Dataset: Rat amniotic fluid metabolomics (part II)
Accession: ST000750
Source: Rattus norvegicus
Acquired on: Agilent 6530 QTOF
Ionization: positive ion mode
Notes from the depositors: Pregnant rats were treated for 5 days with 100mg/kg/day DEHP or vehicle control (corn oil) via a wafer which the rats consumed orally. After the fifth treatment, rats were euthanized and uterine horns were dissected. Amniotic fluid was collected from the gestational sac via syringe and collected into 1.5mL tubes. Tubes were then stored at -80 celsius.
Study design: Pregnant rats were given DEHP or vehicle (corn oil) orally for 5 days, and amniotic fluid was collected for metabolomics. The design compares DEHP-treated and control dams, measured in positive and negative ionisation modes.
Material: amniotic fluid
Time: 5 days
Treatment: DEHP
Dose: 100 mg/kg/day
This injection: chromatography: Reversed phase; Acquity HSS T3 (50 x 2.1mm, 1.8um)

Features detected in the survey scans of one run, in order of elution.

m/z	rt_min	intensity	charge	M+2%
276.625	21.84	2.5e3	-	-
319.225	21.85	1.1e4	1	-
581.361	21.85	2.6e3	1	-
399.267	21.85	2.2e3	-	-
325.226	21.85	2.0e3	-	-
499.374	21.85	2.0e3	-	-
337.246	21.86	7.1e3	-	-
452.279	21.86	6.4e3	-	-
245.617	21.86	4.0e3	2	-
296.223	21.86	1.9e3	-	-
295.225	21.87	4.6e3	-	-
214.918	21.87	4.3e3	-	-
351.251	21.87	2.9e3	-	-
302.225	21.88	4.2e3	-	-
147.956	21.88	2.9e3	-	-
152.947	21.88	2.8e3	-	-
317.211	21.88	2.1e3	-	-
392.314	21.88	2.6e3	-	-
443.300	21.89	6.7e3	1	-
431.314	21.89	4.6e3	-	-
303.227	21.89	2.9e3	-	-
194.119	21.89	2.0e3	-	-
604.385	21.89	1.9e3	-	-
127.985	21.90	6.0e3	-	-
308.617	21.90	5.1e3	-	-
274.626	21.90	3.4e3	2	-
579.279	21.90	2.1e3	-	-
399.262	21.90	2.0e3	1	-
295.616	21.90	2.0e3	-	-
133.974	21.90	1.9e3	-	-
275.626	21.91	5.8e3	-	-
140.962	21.91	5.5e3	-	-
267.642	21.91	4.6e3	-	-
277.213	21.91	4.6e3	1	-
147.954	21.91	2.8e3	-	-
268.637	21.91	2.4e3	-	-
584.297	21.91	2.4e3	-	-
151.037	21.91	2.0e3	-	-
515.278	21.92	3.6e3	-	-
156.985	21.92	2.6e3	-	-
276.623	21.92	2.3e3	-	-
283.231	21.93	9.4e3	-	-
323.254	21.93	8.0e3	-	-
353.264	21.93	4.5e3	1	-
144.981	21.93	4.1e3	-	-
586.504	21.93	2.6e3	1	-
263.198	21.93	2.1e3	-	-
307.245	21.94	4.0e3	-	-
487.324	21.95	9.4e3	1	-
455.312	21.95	6.5e3	1	14
288.634	21.95	3.6e3	-	-
604.294	21.95	3.0e3	-	-
321.625	21.95	2.8e3	-	-
289.140	21.96	1.9e3	-	-
260.640	21.97	9.8e3	2	-
628.293	21.97	6.2e3	1	-
104.107	21.97	5.8e3	-	-
394.333	21.97	5.0e3	-	-
607.323	21.97	3.4e3	-	-
258.626	21.97	3.1e3	-	-
582.294	21.97	2.3e3	-	-
293.643	21.97	2.2e3	-	-
547.339	21.97	1.9e3	-	-
482.326	21.98	1.1e4	1	-
504.306	21.98	1.0e4	1	-
300.634	21.98	8.9e3	-	-
333.621	21.98	5.4e3	-	-
299.635	21.98	4.5e3	-	-
478.293	21.98	4.5e3	1	-
563.313	21.98	4.5e3	2	-
301.630	21.98	4.4e3	-	-
634.309	21.98	3.8e3	-	-
624.280	21.98	2.8e3	-	-
299.138	21.98	2.1e3	-	-
303.647	21.98	1.1e4	2	-
343.191	21.98	1.0e4	1	-
590.324	21.98	9.2e3	1	-
531.351	21.98	5.8e3	-	-
301.140	21.98	2.8e3	-	-
363.310	21.99	1.0e4	1	-
524.276	21.99	8.0e3	-	-
447.264	21.99	6.5e3	1	-
201.133	21.99	6.1e3	2	-
195.123	21.99	5.7e3	-	-
380.335	21.99	4.5e3	-	-
532.345	21.99	2.4e3	-	-
553.327	21.99	1.9e3	-	-
540.243	22.00	3.4e3	-	-
497.199	22.00	2.4e3	-	-
382.273	22.00	2.0e3	-	-
548.275	22.01	6.6e3	1	-
331.226	22.01	3.3e3	-	-
575.375	22.02	2.5e3	-	-
255.230	22.02	1.9e3	-	-
239.150	22.03	8.8e3	1	-
309.217	22.03	8.4e3	-	-
525.283	22.03	3.1e3	-	-
481.266	22.03	2.0e3	-	-
337.235	22.03	7.7e3	-	-
144.065	22.03	2.4e3	-	-
176.953	22.03	2.2e3	-	-
186.116	22.03	2.0e3	-	-
193.124	22.03	1.9e3	-	-
189.620	22.04	8.4e3	-	-
169.106	22.04	5.7e3	2	-
206.631	22.04	4.4e3	2	-
188.918	22.04	2.8e3	-	-
291.226	22.04	2.8e3	-	-
378.233	22.04	2.3e3	-	-
307.232	22.05	1.1e4	1	-
299.257	22.05	5.8e3	-	-
140.961	22.05	5.8e3	-	-
335.253	22.05	5.5e3	-	-
415.300	22.05	3.7e3	1	-
489.316	22.05	3.5e3	1	-
327.206	22.06	3.2e3	-	-
187.986	22.06	2.2e3	-	-
459.329	22.07	5.0e3	1	-
375.251	22.07	3.4e3	-	-
329.611	22.07	2.2e3	-	-
308.623	22.07	2.1e3	-	-
287.634	22.08	7.0e3	2	-
380.528	22.08	6.1e3	3	-
624.283	22.08	5.8e3	-	-
321.623	22.08	5.3e3	-	-
281.645	22.08	3.7e3	-	-
626.275	22.08	3.4e3	-	-
593.291	22.08	2.9e3	2	-
516.825	22.08	2.8e3	-	-
428.772	22.08	2.6e3	-	-
604.292	22.08	9.7e3	1	28
560.298	22.08	9.4e3	-	-
441.780	22.08	8.7e3	1	-
333.624	22.08	7.1e3	2	-
388.527	22.08	6.9e3	3	-
810.977	22.08	6.1e3	2	-
289.631	22.08	5.9e3	2	-
559.298	22.08	5.3e3	-	-
299.134	22.08	5.1e3	-	-
538.835	22.08	4.0e3	-	-
440.773	22.08	3.8e3	-	-
569.633	22.08	3.6e3	3	-
320.623	22.08	3.0e3	-	-
302.631	22.08	2.8e3	-	-
581.320	22.08	2.8e3	-	-
287.132	22.08	2.5e3	-	-
558.796	22.08	2.3e3	-	-
605.787	22.08	2.3e3	2	-
587.299	22.08	2.2e3	-	-
831.958	22.08	2.2e3	-	-
636.245	22.08	2.2e3	-	-
857.470	22.08	2.0e3	-	-
574.299	22.09	9.3e3	2	-
289.183	22.09	9.1e3	2	-
556.442	22.09	8.0e3	1	-
539.408	22.09	8.0e3	1	-
293.644	22.09	7.6e3	-	-
547.359	22.09	7.5e3	-	-
576.306	22.09	6.6e3	-	-
571.301	22.09	6.6e3	2	-
583.297	22.09	5.9e3	-	-
634.310	22.09	5.2e3	1	-
623.367	22.09	4.6e3	-	-
584.296	22.09	4.6e3	2	-
302.133	22.09	4.4e3	-	-
847.478	22.09	4.2e3	-	-
602.269	22.09	3.8e3	-	-
838.480	22.09	3.2e3	2	-
618.264	22.09	3.1e3	1	-
287.136	22.09	2.7e3	-	-
652.293	22.09	2.6e3	-	-
639.260	22.09	2.6e3	1	-
582.790	22.09	2.6e3	-	-
583.790	22.09	2.1e3	-	-
313.632	22.09	2.1e3	-	-
311.632	22.09	2.1e3	-	-
582.293	22.10	8.5e3	-	-
813.961	22.10	7.6e3	2	-
500.276	22.10	4.8e3	-	-
801.958	22.10	4.5e3	2	-
600.470	22.10	2.9e3	-	-
583.438	22.10	2.8e3	-	-
624.362	22.10	2.8e3	-	-
533.269	22.11	8.6e3	2	-
504.305	22.11	7.5e3	-	-
258.624	22.11	7.2e3	2	-
62.061	22.11	6.3e3	-	-
269.247	22.11	5.7e3	-	-
442.281	22.11	4.9e3	2	-
804.933	22.11	3.7e3	2	-
600.463	22.11	3.5e3	1	-
290.620	22.11	3.4e3	-	-
792.930	22.11	2.9e3	2	-
625.279	22.11	2.6e3	-	-
419.278	22.12	5.9e3	-	-
479.191	22.12	4.6e3	-	-
399.357	22.12	3.9e3	-	-
235.203	22.12	3.9e3	-	-
420.757	22.12	3.3e3	-	-
278.614	22.12	2.8e3	-	-
